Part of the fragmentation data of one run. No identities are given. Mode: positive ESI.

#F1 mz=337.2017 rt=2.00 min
89.0596:23 151.0963:47 152.0990:23 156.9810:16 163.0054:8 170.9957:27 185.0077:14 191.0311:9 195.0683:7 201.0469:7 211.0244:16 216.9549:8 225.0421:9 253.0763:9 279.0910:14 302.2898:10 319.1945:100 320.2933:58

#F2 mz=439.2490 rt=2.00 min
319.1946:100 337.2046:17 379.2160:21 439.2484:22

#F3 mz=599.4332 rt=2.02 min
319.1942:100 337.2054:25

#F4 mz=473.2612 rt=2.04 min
59.0635:15 195.0347:7 327.2820:4 473.2641:100

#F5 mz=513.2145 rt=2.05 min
104.1098:5 184.0728:15 185.0781:7 186.0758:7 195.0393:11 232.9819:8 457.1485:100 494.3484:4 495.3601:9 513.2163:53

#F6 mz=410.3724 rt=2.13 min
59.0626:43 59.0837:2 71.0869:2 113.1348:5 115.0756:5 149.0230:47 167.0332:8 195.0379:3 261.1485:9 279.1599:5 375.2572:2 375.3341:3 393.2283:16 393.2648:2 393.3152:3 410.3744:100

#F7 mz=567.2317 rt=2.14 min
59.0628:17 195.0390:2 213.0549:1 259.0162:1 319.1992:2 373.2368:10 376.3365:1 465.1794:6 466.1792:5 507.3334:3 508.2776:1 509.3854:3 514.4370:1 522.2740:1 522.4062:1 532.4428:2 565.4156:1 567.2385:100

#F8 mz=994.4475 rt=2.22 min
377.0913:21 433.1540:35 489.2167:100 506.2421:30 865.2999:9 921.3591:8 977.4249:6 994.4498:38

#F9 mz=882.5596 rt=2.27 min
195.1223:30 377.3277:60 394.3535:100 532.2848:4 533.2742:6

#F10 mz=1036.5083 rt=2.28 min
397.2020:5 531.2737:100 548.2977:39 1036.5073:34

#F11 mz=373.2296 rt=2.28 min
129.0723:5 172.9884:10 246.2358:7 263.2423:8 264.2497:6 295.1926:100 313.2072:23 313.2186:8 315.1679:28 338.2668:11 338.2915:7 355.2101:7 355.2362:7 356.1398:4 373.2352:67

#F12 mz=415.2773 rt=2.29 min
295.1950:100 313.2054:36 355.2174:23 373.2274:5 415.2808:48

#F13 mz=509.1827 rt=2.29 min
86.1014:7 104.1094:7 184.0746:17 321.0149:9 324.0365:7 378.0948:9 379.0920:22 380.1115:19 397.0535:5 436.1569:25 453.1184:22 491.2185:16 492.2255:66 509.1856:100

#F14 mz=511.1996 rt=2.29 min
86.0977:1 104.1073:5 184.0722:14 185.0771:3 252.2083:2 295.1976:2 328.2839:2 455.1352:29 492.3532:1 493.3486:6 511.1964:100

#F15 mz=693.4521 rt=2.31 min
377.1939:5 573.4141:19 591.4269:6 633.4388:48 651.4321:5 693.4512:100

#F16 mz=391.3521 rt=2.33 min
59.0631:45 116.9676:2 149.0228:21 167.0324:3 195.0313:4 229.1086:3 391.3520:100

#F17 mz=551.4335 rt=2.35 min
59.0621:5 119.0855:19 120.0896:13 133.0646:6 237.1630:6 279.1252:5 294.9873:4 295.1937:79 309.1195:4 309.1369:4 313.2047:38 356.2838:4 357.2894:5 398.2020:7 414.2198:7 490.2253:9 534.2885:77 551.4301:100

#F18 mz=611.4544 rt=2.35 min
277.2211:7 279.2334:22 280.2352:11 295.1940:99 313.2081:41 355.2090:7 404.3629:8 491.2209:4 540.4518:6 551.4317:100 558.4583:21 569.4442:11 569.4805:4 575.4659:7 576.4673:57 594.4814:53

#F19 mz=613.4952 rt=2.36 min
279.2308:7 280.2355:6 391.3581:6 392.3603:11 406.3745:12 435.3463:7 436.3511:12 542.4654:4 553.2559:5 560.4742:60 577.4908:4 578.4849:100 596.4961:67

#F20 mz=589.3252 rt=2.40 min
59.0629:11 531.2723:1 587.4385:1 589.3265:100

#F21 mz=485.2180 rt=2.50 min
222.1275:6 223.0503:4 279.1134:7 305.2320:60 306.2323:7 321.2139:32 323.2400:24 339.2206:5 341.2498:2 365.2386:8 365.2626:23 383.2667:13 429.1513:22 485.2235:100

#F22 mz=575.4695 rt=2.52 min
232.9829:10 250.9921:5 515.2379:100 533.2510:4 557.4546:13 575.4664:27

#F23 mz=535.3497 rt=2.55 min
86.0979:3 104.1042:8 184.0726:10 195.0360:4 341.3129:4 475.2909:5 487.2780:13 505.8167:6 506.3478:6 506.3651:2 524.3719:6 524.3839:12 526.3641:3 535.3568:100

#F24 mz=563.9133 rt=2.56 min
104.1058:11 184.0698:7 240.1002:11 323.2302:14 422.7926:100 459.2102:27 503.2521:15 504.2559:21 504.2733:6 505.2586:17 546.2909:7 563.9153:6

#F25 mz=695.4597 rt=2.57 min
100.1147:3 104.1083:8 184.0743:9 185.0851:2 195.0433:3 411.0393:5 547.3404:3 554.3421:54 605.2013:5 633.4386:6 635.3617:3 635.4208:5 635.4403:16 635.4610:29 637.4071:5 695.4613:100

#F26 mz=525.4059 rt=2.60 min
104.1077:23 105.1107:6 124.9998:5 184.0737:100 185.0766:26 342.3088:6 507.3636:54 523.6937:4

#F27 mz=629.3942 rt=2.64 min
116.9688:9 133.0885:5 195.0347:100 219.1733:6 415.2468:10 435.3513:4 594.4731:5 611.4259:5 612.4778:6 629.4012:95

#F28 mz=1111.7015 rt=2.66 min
475.3761:5 487.2826:5 525.1785:10 546.3533:100 581.2432:15 637.3077:11 659.2849:7 1111.7007:25

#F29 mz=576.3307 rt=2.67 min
119.0867:30 133.0662:4 263.1305:11 397.2011:10 411.1802:6 531.2728:100 576.3301:52

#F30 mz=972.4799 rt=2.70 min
581.2414:13 637.3052:100 654.3301:24 972.4797:21

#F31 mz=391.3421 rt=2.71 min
89.0601:26 116.8791:7 116.9707:13 133.0862:17 149.0220:61 151.0941:4 167.0331:13 177.0917:7 177.1115:12 195.0353:5 195.1234:100 196.0477:12 279.1660:12 356.3117:10 391.3463:86

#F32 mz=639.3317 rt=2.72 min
394.0901:4 526.1849:11 527.1855:21 582.2449:27 583.2499:100 622.3103:13

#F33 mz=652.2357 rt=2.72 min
184.0710:34 321.2029:7 579.2451:10 583.2396:38 635.2786:100 635.3053:84 637.2855:5 643.3334:25

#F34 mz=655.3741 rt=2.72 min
525.1791:6 526.1832:12 581.2413:14 582.2443:37 637.3051:9 638.3063:100

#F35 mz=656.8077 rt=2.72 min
526.1813:5 527.1869:8 581.2454:8 582.2461:11 583.2495:39 637.3047:23 638.3110:4 639.3113:100 656.8091:5

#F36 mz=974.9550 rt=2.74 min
581.2437:10 637.3056:100 638.3098:25 639.3057:13 640.3179:10 641.3078:4 654.3295:14 659.2866:56 974.9639:65

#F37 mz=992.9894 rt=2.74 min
581.2338:4 581.2581:13 637.3070:100 654.3243:18 659.2782:6 695.3614:80

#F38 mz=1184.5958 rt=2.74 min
397.2028:5 531.2734:100 548.2983:11 637.3054:8 1184.5935:39

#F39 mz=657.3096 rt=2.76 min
528.1880:5 581.2427:5 582.2462:4 583.2488:11 584.2498:31 637.3043:13 638.3089:10 639.3124:7 640.3137:100

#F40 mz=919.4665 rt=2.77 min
119.0852:5 531.2745:72 548.2999:8 581.2431:15 637.3052:100 638.3069:19 654.3265:22

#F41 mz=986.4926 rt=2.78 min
581.2388:14 637.3042:100 639.3068:5 654.3323:27 659.2948:12 675.2516:9 682.3600:95 986.5038:42

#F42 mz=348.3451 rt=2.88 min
67.0544:5 113.0553:14 151.0971:2 239.2354:13 313.2680:58 313.2845:9 331.2784:28 331.2906:31 348.3455:100

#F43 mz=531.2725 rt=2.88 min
119.0864:56 133.0653:10 235.1491:3 263.1274:10 307.1184:5 397.2022:11 411.1841:7 531.2759:100

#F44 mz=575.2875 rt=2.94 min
171.1019:8 195.0356:7 321.0291:13 370.2320:5 377.0887:83 389.3388:15 403.3573:8 429.3688:5 433.1562:100 433.3326:5 461.3650:10 515.2462:12 515.3420:12 519.1098:7 521.4411:8 539.4475:14 557.4561:73 575.2938:31

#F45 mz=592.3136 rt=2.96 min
279.2332:5 321.0285:8 377.0912:48 403.3586:5 433.1540:100 531.2737:8 539.4469:7 557.4569:32 575.2914:10 575.4670:29

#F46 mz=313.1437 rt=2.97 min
91.0546:100 118.0887:15 119.0931:4 121.0287:15 149.0222:85 205.0919:25 222.1279:8 313.1442:9

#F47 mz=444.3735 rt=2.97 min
59.0622:44 123.1160:9 281.2495:19 299.2599:12 315.1748:8 323.9150:11 324.2186:8 342.2473:12 347.3111:13 381.3716:55 385.3135:12 391.3643:33 409.2940:25 409.3665:45 427.2943:16 427.3145:55 427.3760:32 444.3703:100

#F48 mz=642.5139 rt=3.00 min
135.0773:19 179.1438:7 263.2337:10 281.2485:100 299.2520:31 299.2672:12 317.2665:65 317.2815:16 522.3737:77 529.1520:13 545.0664:30 561.4844:10 597.5101:20 625.2679:20 625.4589:10 625.4797:22 625.5225:17 640.4764:14

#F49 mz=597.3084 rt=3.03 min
59.0629:11 281.2439:1 299.2581:1 403.2098:1 455.1391:2 525.4673:1 537.2879:1 543.4678:1 561.4869:1 562.4865:3 562.5115:1 579.5009:1 580.4957:1 597.3053:100

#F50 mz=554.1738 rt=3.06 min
207.0322:6 223.0639:25 266.9989:13 281.0530:19 285.0109:4 297.0835:6 355.0710:64 371.1020:100 519.1407:5 537.1530:8 554.1749:21

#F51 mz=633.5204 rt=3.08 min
59.0635:26 101.1121:1 103.0880:19 119.0879:4 195.0393:5 196.0340:2 219.1430:5 365.0900:4 493.2812:6 531.2847:20 532.2815:5 533.2800:3 534.2742:23 534.2908:3 573.2536:2 619.4994:7 633.5129:100

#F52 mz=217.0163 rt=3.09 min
71.9548:52 83.0510:22 98.9757:100 111.0477:48 127.0710:83 155.0733:41 158.0129:72 173.0816:92 175.9865:66

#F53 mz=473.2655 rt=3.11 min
59.0625:20 88.0784:4 116.9669:5 195.0381:17 237.0862:4 279.0946:18 292.9966:2 473.2659:100

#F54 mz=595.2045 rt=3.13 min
59.0625:41 195.0434:7 392.3601:9 401.1971:7 417.3682:7 435.3372:5 523.4503:5 541.4567:18 554.2758:25 559.4584:8 559.4803:35 560.4758:95 577.4888:36 578.4741:37 578.5029:9 595.2069:100

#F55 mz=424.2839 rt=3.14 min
89.0649:3 96.9911:6 113.1347:4 133.0814:3 237.1470:36 239.1442:20 266.1450:10 266.1595:4 341.2361:10 383.2429:3 389.3328:12 407.2865:5 407.3484:19 422.2724:25 424.2840:100

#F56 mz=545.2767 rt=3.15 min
183.0409:14 229.0009:30 379.1087:11 435.1697:100 545.2758:34

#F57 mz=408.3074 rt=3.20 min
81.0194:14 94.0284:6 149.0232:16 150.0905:6 164.1029:7 178.1179:8 195.1227:10 206.1523:8 220.1679:6 221.1731:66 248.1630:7 250.1786:100 266.1718:30 362.3056:28 391.2855:13 391.3389:17 406.2915:20 408.3085:94

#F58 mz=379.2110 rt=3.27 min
81.0771:17 149.0241:46 215.1814:34 251.2000:12 280.2261:13 326.2360:100 330.2936:9 338.2016:35 344.2410:31 356.2051:15 362.2455:27 362.2647:24 379.2141:30

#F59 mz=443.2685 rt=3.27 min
309.2088:23 323.2271:100 327.2213:7 341.2356:37 359.2495:4 383.2461:31 401.2613:6 443.2662:42

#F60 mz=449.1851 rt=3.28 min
83.0518:4 117.0105:11 147.0193:9 159.0201:3 165.0261:3 179.0455:2 197.0507:2 211.0509:2 213.0042:4 243.0192:36 361.1039:7 417.1389:2 417.1650:12 449.1866:100

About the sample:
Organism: Homo sapiens
Sample: material: serum; method: positive mode; clinical group: stopped therapy within 6 months due to arthralgia; time: baseline; treatment: before aromatase inhibitor therapy
Project: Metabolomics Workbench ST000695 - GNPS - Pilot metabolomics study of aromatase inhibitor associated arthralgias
